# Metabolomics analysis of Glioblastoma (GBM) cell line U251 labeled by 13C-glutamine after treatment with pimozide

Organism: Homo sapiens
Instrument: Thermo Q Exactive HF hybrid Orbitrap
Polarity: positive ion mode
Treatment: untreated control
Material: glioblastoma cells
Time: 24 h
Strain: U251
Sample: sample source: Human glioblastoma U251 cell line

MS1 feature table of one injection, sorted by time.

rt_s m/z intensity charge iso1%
254 392.227 4.1e5 - -
254 468.279 2.0e5 - -
254 174.022 2.8e5 - -
255 438.268 3.4e5 - -
255 196.094 1.5e5 - -
255 174.112 2.2e5 - -
256 450.269 2.5e5 - -
256 524.306 2.0e5 - -
256 406.242 1.9e5 - -
256 156.102 1.9e5 - -
256 528.301 1.7e5 - -
256 398.237 1.7e5 1 35
256 248.148 2.7e5 - -
256 436.253 2.0e5 - -
256 210.089 1.2e6 1 9
256 184.133 1.5e5 - -
257 116.143 2.4e5 - -
257 260.185 2.2e5 - -
257 258.279 6.7e5 1 20
257 128.107 6.4e5 1 9
257 330.336 1.8e5 - -
258 302.305 3.9e5 1 24
258 133.099 1.5e5 - -
258 236.167 8.4e5 - -
258 272.258 3.8e5 1 22
258 173.984 2.5e5 - -
258 260.221 1.7e5 - -
258 332.188 3.5e5 - -
258 282.279 2.0e5 - -
258 146.154 1.9e5 - -
258 307.122 1.9e5 - -
259 246.242 3.8e5 1 17
259 125.060 1.5e5 - -
259 142.086 1.6e5 - -
259 221.148 9.9e5 - -
260 341.242 1.8e5 1 32
260 232.136 9.1e5 1 13
260 253.191 7.2e5 1 19
260 260.167 1.7e5 - -
263 247.155 3.2e5 - -
265 290.141 1.9e5 - -
265 74.096 3.3e5 - -
265 299.088 1.5e5 - -
265 109.101 1.8e5 - -
266 60.081 3.0e5 - -
266 218.121 4.1e5 - -
266 269.136 1.7e5 - -
266 267.120 1.6e5 - -
266 202.180 9.7e5 - -
266 282.119 6.3e5 - -
266 345.061 1.7e5 - -
267 84.081 4.7e5 - -
267 106.114 1.6e5 - -
267 203.183 1.6e5 - -
267 453.170 2.6e5 - -
267 239.175 9.0e5 - -
267 324.081 2.0e5 - -
268 160.133 1.2e6 - -
268 191.164 4.1e5 - -
268 97.039 1.6e5 - -
268 144.065 5.4e5 - -
268 214.050 2.8e5 - -
268 150.058 2.2e5 - -
268 174.058 2.0e5 - -
268 341.156 1.9e5 - -
268 106.114 1.9e5 - -
268 97.065 4.8e5 - -
268 304.065 4.0e5 - -
268 345.151 4.0e5 - -
268 329.156 3.6e5 - -
268 366.039 3.4e5 - -
268 271.115 3.0e5 - -
268 360.032 2.9e5 - -
268 403.193 2.6e5 - -
268 357.151 2.3e5 - -
268 419.190 2.1e5 - -
268 385.183 1.7e5 - -
268 60.081 4.1e5 - -
269 104.408 2.0e5 - -
269 143.118 8.3e5 - -
269 100.021 6.5e5 - -
269 60.081 4.1e5 - -
269 459.219 1.6e5 - -
270 419.188 2.3e5 - -
270 795.603 1.7e5 - -
270 361.125 2.8e5 - -
270 345.129 1.9e5 - -
270 373.124 1.5e5 - -
270 205.126 2.1e5 - -
270 103.806 2.1e5 - -
271 796.613 2.1e5 - -
271 86.096 1.1e6 - -
272 794.599 3.1e5 - -
272 435.161 2.2e5 - -
272 836.607 1.9e5 1 38
272 768.583 2.4e5 - -
272 834.595 1.5e5 - -
272 88.112 1.1e6 - -
273 243.206 2.4e5 - -
274 812.609 2.4e5 1 51
274 806.563 2.3e5 - -
274 784.580 1.2e6 1 46
274 782.564 7.9e5 1 61
274 808.580 7.3e5 1 51
274 756.548 7.2e5 - -
274 810.595 5.3e5 1 52
274 746.605 3.5e5 1 41
274 772.577 3.5e5 1 48
274 718.574 3.3e5 1 43
274 780.547 2.9e5 1 48
274 716.556 2.1e5 1 52
274 814.624 1.5e5 1 28
275 220.081 2.1e5 - -
275 757.552 3.5e5 - -
275 774.593 1.5e5 1 62
275 62.032 1.9e5 - -
276 86.096 9.9e5 - -
276 156.065 1.6e5 - -
277 731.538 5.9e5 - -
277 747.565 1.6e5 - -
277 730.535 1.2e6 - -
277 746.559 3.6e5 - -
277 754.531 2.8e5 1 44
277 728.519 2.5e5 - -
278 704.518 6.6e5 - -
279 705.522 2.9e5 - -
279 706.534 1.1e6 1 40
279 124.087 6.5e5 - -
279 100.076 3.1e5 - -
279 488.269 4.1e5 - -
279 493.229 2.5e5 1 24
279 509.198 2.2e5 - -
279 168.063 4.1e5 - -
279 128.070 3.5e5 - -
279 247.166 1.6e5 - -
279 111.044 2.1e5 - -
279 146.081 3.7e5 - -
280 505.228 1.6e5 - -
280 246.152 4.2e5 - -
280 500.270 2.7e5 - -
280 678.503 1.8e5 1 53
280 287.089 1.7e5 - -
280 101.071 2.6e5 - -
281 283.115 1.7e5 - -
281 285.130 1.8e5 - -
282 625.301 2.4e5 - -
282 551.269 2.0e5 - -
282 305.097 1.9e5 - -
283 125.071 7.9e5 1 7
283 398.237 2.3e5 1 29
283 576.323 2.3e5 1 27
283 502.285 1.7e5 - -
283 567.261 5.1e5 1 26
283 278.159 3.7e5 - -
283 579.261 2.7e5 - -
283 153.091 2.4e5 - -
283 583.235 2.4e5 1 29
283 322.185 2.3e5 - -
283 546.313 2.0e5 1 31
283 472.274 1.8e5 - -
283 227.127 1.7e5 - -
283 676.449 1.7e5 1 42
283 520.295 1.5e5 - -
283 169.086 4.8e5 1 9
283 426.233 3.1e5 1 30
283 650.436 2.5e5 1 46
283 492.322 1.7e5 - -
283 558.311 1.6e5 - -
283 574.305 8.7e5 - -
283 620.347 3.2e5 1 27
283 632.347 3.0e5 1 33
283 699.336 2.5e5 1 37
283 109.065 2.2e5 - -
283 125.060 2.1e5 - -
283 588.322 1.8e5 - -
283 396.222 1.8e5 - -
283 264.144 1.6e5 - -
283 694.382 6.1e5 1 29
283 641.296 3.2e5 1 26
283 594.332 2.3e5 1 24
283 155.106 2.2e5 - -
283 165.091 1.8e5 - -
283 444.243 1.8e5 1 44
283 653.294 1.7e5 - -
283 90.055 1.7e5 - -
283 708.399 1.7e5 - -
283 692.364 1.6e5 - -
284 592.312 9.4e5 1 31
284 648.341 7.4e5 1 29
284 706.382 4.0e5 1 35
284 650.355 3.7e5 - -
284 132.065 3.5e5 - -
284 139.075 2.9e5 - -
284 662.357 1.8e5 1 35
284 364.196 1.6e5 - -
284 204.105 1.1e6 1 11
284 164.037 2.3e5 - -
284 250.128 2.0e5 - -
284 768.419 3.9e5 1 31
284 780.418 2.4e5 1 39
284 724.393 2.4e5 1 35
284 518.280 2.2e5 1 39
284 206.048 2.2e5 - -
284 157.086 1.8e5 - -
284 121.101 1.7e5 - -
284 597.268 1.7e5 - -
284 179.106 1.6e5 - -
284 97.065 8.9e5 1 7
284 710.376 6.7e5 - -
284 99.044 4.9e5 - -
284 111.080 4.4e5 - -
284 722.376 4.0e5 1 35
284 183.101 3.8e5 - -
284 101.059 3.3e5 - -
284 113.059 3.3e5 - -
284 141.091 2.9e5 - -
284 711.389 2.2e5 - -
284 171.101 2.2e5 - -
284 715.329 1.9e5 1 30
284 842.454 1.7e5 - -
284 600.367 1.7e5 - -
284 750.537 1.6e5 1 42
284 123.080 9.8e5 - -
284 115.075 4.5e5 - -
284 405.179 3.4e5 1 19
284 95.085 3.0e5 - -
284 784.412 2.7e5 - -
284 766.533 2.6e5 1 44
284 131.070 2.6e5 - -
284 208.046 2.5e5 - -
284 137.096 2.3e5 - -
284 109.101 2.2e5 - -
284 768.544 2.0e5 1 46
284 484.274 1.6e5 - -
284 796.411 1.6e5 - -
284 550.351 3.6e5 1 30
284 572.333 3.1e5 1 28
284 428.248 1.9e5 1 30
284 474.253 1.9e5 1 31
284 205.064 2.9e5 - -
284 744.550 2.0e5 1 39
285 524.337 4.2e5 1 28
285 188.074 1.6e5 - -
285 701.555 6.8e5 1 47
285 352.196 4.4e5 - -
285 414.232 4.0e5 - -
285 340.196 3.9e5 - -
285 410.238 2.5e5 - -
285 522.322 1.9e5 - -
285 675.539 3.7e5 1 44
286 61.040 6.1e5 - -
286 331.204 5.2e5 1 29
286 136.062 4.6e5 - -
286 434.338 3.4e5 1 27
286 573.178 3.3e5 1 35
286 436.354 2.5e5 1 23
286 176.074 2.3e5 - -
286 344.058 1.8e5 - -
287 304.175 1.7e5 - -
287 262.237 1.8e5 - -
287 493.227 2.2e5 - -
287 279.159 1.8e5 - -
287 194.047 1.7e5 - -
287 98.984 2.4e5 - -
287 508.375 4.9e5 1 28
287 419.189 3.0e5 - -
287 388.254 2.5e5 - -
287 246.169 2.2e5 - -
287 433.204 2.0e5 - -
287 431.189 1.8e5 - -
288 484.195 1.6e5 - -
288 149.023 3.1e5 - -
288 185.100 2.0e5 - -
288 314.268 1.9e5 - -
288 483.191 9.5e5 - -
288 278.172 5.7e5 - -
288 98.024 3.3e5 - -
288 403.193 2.9e5 - -
288 334.185 2.6e5 - -
288 578.416 1.5e5 - -
288 90.055 6.5e5 - -
288 336.201 4.9e5 - -
288 324.201 3.3e5 - -
288 506.359 2.9e5 - -
288 477.182 2.7e5 - -
288 480.344 4.9e5 - -
288 174.112 2.9e5 - -
289 572.369 2.3e5 - -
289 544.339 3.5e5 - -
289 296.258 3.7e5 - -
289 308.090 1.7e5 - -
289 432.280 2.0e5 - -
289 199.123 1.7e5 - -
289 466.264 1.7e5 - -
289 264.082 1.6e5 - -
289 550.387 8.4e5 1 37
289 69.045 4.4e5 - -
289 344.226 2.7e5 - -
289 304.167 1.9e5 - -
289 415.192 1.7e5 - -
289 396.222 1.7e5 - -
289 300.201 1.6e5 - -
289 548.371 1.6e5 - -
289 475.363 1.6e5 - -
289 477.230 1.9e5 - -
290 172.133 3.1e5 - -
290 546.354 2.4e5 - -
290 250.093 6.2e5 1 9
290 121.039 2.7e5 - -
291 510.391 6.8e5 1 26
291 558.317 5.3e5 1 33
291 364.258 2.5e5 - -
291 139.050 2.9e5 - -
291 508.375 3.9e5 1 31
291 556.300 1.9e5 1 32
291 554.284 2.1e5 1 32
292 300.289 1.2e6 1 20
292 530.287 5.8e5 1 29
292 282.279 4.0e5 1 21
292 282.119 3.7e5 - -
292 176.074 6.7e5 1 8
292 482.359 5.7e5 1 29
292 494.325 3.4e5 1 29
293 298.273 1.7e5 - -
293 302.305 1.5e5 - -
294 254.102 3.0e5 1 15
294 468.309 1.6e5 1 25
294 144.065 1.6e5 - -
295 511.301 1.6e5 - -
295 158.081 2.2e5 - -
295 147.076 1.7e5 - -
296 232.154 6.9e5 - -
296 210.098 4.3e5 - -
296 232.080 4.3e5 - -
296 264.088 2.5e5 - -
296 193.072 1.6e5 - -
298 200.091 5.9e5 1 9
298 240.084 3.3e5 1 11
299 466.328 2.6e5 1 24
299 218.102 1.5e5 - -
299 477.379 7.3e5 1 31
299 530.324 1.6e5 1 30
300 152.107 2.4e5 - -
300 438.297 2.2e5 1 26
303 482.324 7.0e5 1 24
303 502.292 2.6e5 1 29
303 135.066 9.6e5 - -
303 130.050 3.2e5 - -
303 97.039 1.5e5 - -
303 480.309 4.6e5 1 30
304 377.144 1.6e5 1 24
307 162.075 3.1e5 - -
308 348.200 1.6e5 - -
308 350.279 1.6e5 - -
308 355.062 9.5e5 1 23
308 132.077 3.5e5 - -
308 312.130 3.2e5 - -
308 306.190 2.0e5 - -
308 350.216 1.5e5 - -
308 280.175 2.1e5 - -
308 338.217 1.8e5 - -
309 354.133 5.6e5 1 11
309 118.122 3.1e5 - -
309 290.159 2.8e5 1 15
309 292.175 2.7e5 1 23
309 152.093 2.4e5 - -
309 366.211 2.3e5 - -
309 260.148 1.7e5 - -
309 304.175 1.7e5 - -
309 354.211 2.6e5 - -
309 107.967 2.2e5 - -
309 166.072 1.9e5 - -
309 275.142 3.2e5 - -
310 185.164 4.9e5 - -
310 133.060 3.7e5 - -
310 493.374 1.9e5 1 35
310 115.050 1.6e5 - -
311 96.044 4.4e5 - -
311 155.042 3.1e5 - -
311 316.284 1.7e5 - -
311 126.066 4.3e5 - -
312 138.091 7.2e5 - -
312 269.136 2.2e5 - -
313 495.390 7.9e5 - -
314 496.393 2.5e5 - -
315 173.984 4.2e5 - -
315 155.974 1.2e6 - -
315 122.096 1.1e6 - -
315 98.512 1.7e5 - -
316 66.928 1.8e5 - -
316 197.000 4.9e5 - -
316 124.076 2.7e5 - -
316 67.122 1.7e5 - -
316 483.991 1.5e5 - -
317 192.069 6.5e5 - -
317 174.058 5.3e5 - -
317 113.034 1.7e5 - -
317 67.124 2.0e5 - -
318 241.203 4.1e5 2 34
319 327.282 2.6e5 1 16
